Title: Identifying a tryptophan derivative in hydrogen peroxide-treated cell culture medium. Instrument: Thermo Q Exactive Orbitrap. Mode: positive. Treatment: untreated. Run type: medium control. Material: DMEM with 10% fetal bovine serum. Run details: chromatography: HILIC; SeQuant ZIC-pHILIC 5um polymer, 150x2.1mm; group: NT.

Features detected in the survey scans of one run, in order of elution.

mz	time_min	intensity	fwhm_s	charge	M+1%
105.0426	24.56	1.7e6	32	-	-
862.8103	24.56	1.6e6	28	1	16
705.8368	24.56	1.4e6	30	1	16
946.7922	24.56	1.3e6	30	1	16
636.7911	24.56	1.2e6	28	-	-
685.8277	24.56	1.2e6	30	1	14
727.8188	24.56	1.2e6	28	1	14
235.9202	24.56	1.1e6	42	-	-
811.8009	24.56	1.1e6	26	-	-
906.7740	24.56	1.0e6	28	1	14
592.8014	24.56	1.0e6	28	-	-
601.8455	24.56	9.5e5	30	1	11
358.8913	24.56	9.2e5	37	-	-
128.8733	24.56	8.8e5	16	-	-
895.7825	24.56	8.1e5	26	-	-
169.9796	24.56	6.8e5	40	-	-
381.9024	24.56	6.8e5	39	-	-
760.7916	24.56	6.1e5	26	-	-
465.8848	24.56	5.8e5	32	1	48
559.8544	24.56	5.4e5	30	-	-
581.8365	24.56	4.9e5	30	-	-
296.9171	24.60	2.2e7	44	1	3
694.8460	24.60	4.9e6	32	1	9
358.9171	24.60	4.7e6	44	1	5
252.9274	24.60	4.4e6	40	1	3
486.8374	24.60	3.6e6	30	1	6
128.9795	24.60	3.2e6	23	-	-
442.8994	24.60	2.8e6	40	1	7
842.8010	24.60	1.5e6	28	-	-
789.8190	24.60	1.1e6	28	1	17
590.8546	24.60	1.1e6	34	1	12
831.8096	24.60	1.0e6	30	-	-
873.8012	24.60	9.0e5	28	1	15
696.8187	24.60	8.0e5	25	-	-
937.7741	24.60	7.5e5	25	1	18
354.8939	24.60	6.7e5	34	-	-
611.8673	24.60	5.0e5	30	-	-
318.8990	24.63	2.2e7	40	1	3
526.8817	24.63	1.2e7	39	1	7
274.9349	24.63	3.3e6	45	1	4
106.9718	24.63	3.3e6	48	-	-
747.8278	24.63	1.3e6	28	-	-
698.7913	24.63	1.0e6	28	1	15
720.7731	24.63	6.2e5	28	1	18
234.9815	24.63	5.8e5	16	-	-
957.7830	24.63	5.8e5	26	1	19
780.8004	24.63	5.7e5	26	1	12
168.9848	24.63	5.6e5	16	-	-
128.9532	24.66	2.6e8	46	1	1
234.9170	24.66	6.4e7	45	-	-
168.9455	24.66	5.1e7	46	1	1
380.8988	24.66	1.5e7	40	-	-
402.8811	24.66	1.1e7	39	1	5
464.8815	24.66	9.0e6	39	-	-
424.8629	24.66	5.6e6	37	-	-
663.8457	24.66	1.5e6	35	-	-
614.8092	24.66	1.3e6	28	-	-
769.8097	24.66	1.2e6	28	1	16
658.7730	24.66	1.2e6	28	1	6
853.7921	24.66	9.7e5	28	-	-
341.8841	24.66	6.2e5	39	-	-
212.9351	24.70	5.7e6	44	1	2
654.8276	24.70	3.3e6	30	-	-
643.8366	24.70	1.0e6	35	-	-
915.7919	24.70	8.3e5	28	-	-
549.8671	24.70	6.3e5	32	1	45
979.7642	24.70	5.5e5	25	1	22
843.3026	24.70	5.3e5	25	-	-
128.9263	24.73	3.0e6	16	-	-
234.8510	24.73	5.7e5	10	-	-
128.8741	24.73	5.6e5	14	-	-
168.9052	24.73	5.4e5	10	-	-
129.0337	24.73	5.2e5	14	-	-
128.9801	24.80	3.1e6	46	-	-
128.9269	24.83	2.5e6	17	-	-
128.9809	24.98	8.7e5	12	-	-
128.9801	25.06	1.1e6	7	-	-
128.9275	25.06	7.6e5	7	-	-
144.9272	25.37	2.7e6	14	1	1
78.9562	25.50	2.2e6	37	-	-
160.9009	25.59	7.5e6	29	1	1
216.8671	25.59	9.9e5	23	-	-
298.8125	25.59	7.2e5	23	-	-
232.8410	25.61	1.4e6	18	1	1
176.8748	25.64	3.0e7	20	1	1
276.8305	25.64	1.8e6	18	1	2
314.7863	25.64	1.2e6	18	1	2
376.7865	25.64	9.2e5	18	1	3
138.9191	25.64	8.8e5	24	-	-
338.8308	25.64	6.3e5	18	1	4
94.9299	25.66	2.2e7	24	-	-
96.9280	25.66	3.6e6	24	-	-
250.0502	25.66	2.2e6	45	1	5
128.9535	26.59	7.6e5	116	-	-
